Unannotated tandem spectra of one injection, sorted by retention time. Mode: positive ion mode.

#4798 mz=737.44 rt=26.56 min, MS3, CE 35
437.3550: 7
455.3404: 11
506.3164: 8
507.3040: 5
524.4240: 31
536.4985: 7
542.2890: 54
564.4977: 9
565.2731: 9
578.6222: 4
582.3926: 26
600.3929: 6
638.3896: 5
691.5549: 4
702.1270: 19
709.0916: 4
719.4448: 67
720.4844: 100

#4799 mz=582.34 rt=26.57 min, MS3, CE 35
197.2181: 15
313.3908: 21
353.3863: 11
370.2662: 12
371.4520: 14
410.1062: 11
466.2361: 11
468.4277: 63
483.3864: 67
517.5242: 19
519.1062: 21
536.0821: 12
537.2598: 50
547.0357: 53
552.2875: 12
554.2202: 37
564.1716: 92
565.3410: 100

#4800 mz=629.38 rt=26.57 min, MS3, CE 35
266.3283: 11
311.4996: 8
329.2922: 14
347.2649: 16
350.0469: 8
376.4225: 6
411.2596: 8
412.4347: 14
413.2799: 9
430.3288: 100
480.3074: 18
481.1808: 15
498.2890: 15
593.5884: 10
594.3931: 34
595.4035: 5
611.4216: 99
612.4362: 51

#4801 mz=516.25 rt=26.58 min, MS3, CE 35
300.2064: 13
317.1352: 28
340.3538: 9
388.2076: 8
454.2802: 5
472.6180: 5
481.3950: 18
498.2961: 100
499.3797: 11

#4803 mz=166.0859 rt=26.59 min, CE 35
119.9363: 100
148.9279: 8

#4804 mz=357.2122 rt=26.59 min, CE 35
130.0181: 5
146.9549: 18
183.1258: 9
210.9980: 38
244.1830: 100
340.2610: 8

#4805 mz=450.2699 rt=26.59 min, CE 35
129.0185: 6
146.9344: 5
186.1514: 26
187.1301: 5
204.1079: 100
219.1266: 11
247.1265: 18
304.0739: 16
322.0128: 3
333.2495: 7
343.3177: 5
351.3079: 53
414.4949: 6
415.3608: 55
432.3607: 16

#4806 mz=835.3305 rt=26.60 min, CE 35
455.4169: 3
524.4416: 5
542.3249: 4
582.4222: 16
719.4261: 8
720.5195: 9
737.4102: 100
817.3945: 4
818.4760: 4

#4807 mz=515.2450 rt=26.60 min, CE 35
302.1589: 100

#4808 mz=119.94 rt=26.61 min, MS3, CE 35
90.7259: 8
92.8923: 82
102.8667: 100

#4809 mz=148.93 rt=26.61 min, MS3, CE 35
130.9554: 100

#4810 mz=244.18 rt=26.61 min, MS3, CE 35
130.1026: 10
146.9742: 100
226.2214: 13
227.0658: 73

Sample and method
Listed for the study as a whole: food metagenome, blank sample
Acquired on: LTQ-FT (Thermo Fisher Scientific)
Run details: organism: food metagenome; food: Cheeses (processed)
Dataset: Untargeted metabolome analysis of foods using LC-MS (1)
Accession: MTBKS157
